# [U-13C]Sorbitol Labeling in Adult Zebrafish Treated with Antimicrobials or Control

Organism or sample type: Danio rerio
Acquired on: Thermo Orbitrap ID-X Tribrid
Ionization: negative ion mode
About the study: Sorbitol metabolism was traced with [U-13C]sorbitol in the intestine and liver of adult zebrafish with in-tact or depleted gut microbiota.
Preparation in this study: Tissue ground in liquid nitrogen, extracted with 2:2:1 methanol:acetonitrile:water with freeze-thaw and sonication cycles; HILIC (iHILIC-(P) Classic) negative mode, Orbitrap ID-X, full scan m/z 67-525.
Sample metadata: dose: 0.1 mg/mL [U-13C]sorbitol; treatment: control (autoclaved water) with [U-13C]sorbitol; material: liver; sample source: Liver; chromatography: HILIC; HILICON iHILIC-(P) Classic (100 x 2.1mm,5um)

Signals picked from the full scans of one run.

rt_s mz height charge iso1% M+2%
735 125.900 3.7e4 - - -
735 112.052 6.1e3 - - -
736 116.072 4.7e3 - - -
736 88.004 4.9e3 - - -
737 127.015 6.8e3 - - -
737 135.045 3.3e3 - - -
737 121.031 4.3e3 - - -
737 466.036 3.2e3 1 19 -
738 384.033 1.0e4 - - -
739 146.024 4.7e3 - - -
739 174.961 3.5e3 - - -
739 141.012 3.0e3 - - -
740 78.959 2.7e4 - - -
741 118.993 1.6e4 - - -
742 165.019 7.2e3 1 10 -
742 106.041 3.1e3 - - -
742 173.423 3.1e3 - - -
744 99.006 3.8e4 - - -
744 71.014 5.4e3 - - -
744 286.973 3.8e3 - - -
744 141.011 3.6e3 - - -
745 73.030 3.5e4 - - -
745 112.988 8.7e3 - - -
745 116.072 1.2e4 - - -
745 246.981 5.9e3 - - -
746 171.102 3.4e3 - - -
746 82.041 5.7e3 - - -
747 130.087 2.6e4 1 5 -
747 113.989 5.2e3 - - -
748 94.981 5.6e4 - - -
748 78.959 2.4e4 - - -
748 112.999 8.0e3 - - -
748 75.009 7.6e3 - - -
748 141.012 4.1e3 - - -
748 270.942 3.3e3 - - -
748 114.936 3.7e4 - - -
748 120.038 2.3e4 - - -
748 116.928 4.2e3 - - -
748 134.866 3.9e3 - - -
749 125.900 4.2e4 - - -
749 143.021 8.6e3 - - -
749 278.941 7.4e3 - - -
749 204.970 6.5e3 - - -
749 112.999 5.9e3 - - -
750 117.019 1.3e4 - - -
751 223.020 9.7e3 - - -
751 143.991 9.6e3 - - -
751 246.982 3.5e3 - - -
751 82.041 3.0e3 - - -
751 114.936 2.5e4 - - -
751 88.041 3.4e3 - - -
752 128.035 7.9e3 - - -
752 121.031 4.8e3 - - -
752 174.961 3.8e3 - - -
752 99.006 4.6e4 - - -
752 207.014 4.3e3 - - -
753 156.946 1.6e4 - - -
754 125.900 3.2e4 - - -
754 223.021 4.1e3 - - -
754 248.974 3.8e3 - - -
754 88.004 3.5e3 - - -
756 259.013 4.1e3 - - -
757 135.030 1.0e4 - - -
757 423.029 3.5e3 - - -
758 120.038 1.9e4 - - -
758 143.035 6.5e3 - - -
758 88.041 4.2e3 - - -
759 341.026 2.9e4 1 8 -
759 152.986 5.8e3 - - -
759 199.001 5.0e3 - - -
760 519.052 8.1e3 1 15 -
760 281.004 5.4e3 - - -
760 541.034 4.8e3 - - -
760 78.959 3.8e4 - - -
761 87.003 3.3e3 - - -
762 120.038 2.0e4 - - -
762 566.051 1.6e4 1 28 -
762 434.986 3.7e3 - - -
763 425.081 1.9e4 1 16 8
763 565.048 1.1e5 - - -
763 96.970 9.8e4 - - -
763 125.900 3.8e4 - - -
763 114.936 2.9e4 - - -
763 119.032 4.1e3 - - -
763 129.056 3.4e3 - - -
764 87.009 1.1e4 - - -
764 587.030 7.4e3 1 19 -
765 141.013 7.1e3 - - -
765 121.031 4.6e3 - - -
766 259.026 4.5e3 - - -
766 103.040 2.9e4 - - -
766 174.961 3.6e3 - - -
767 101.061 5.1e3 - - -
767 174.992 4.9e3 - - -
767 76.970 3.2e3 - - -
768 120.038 2.3e4 - - -
768 293.176 1.1e4 - - -
769 146.966 8.7e4 - - -
769 116.934 1.2e4 - - -
769 177.040 3.1e3 - - -
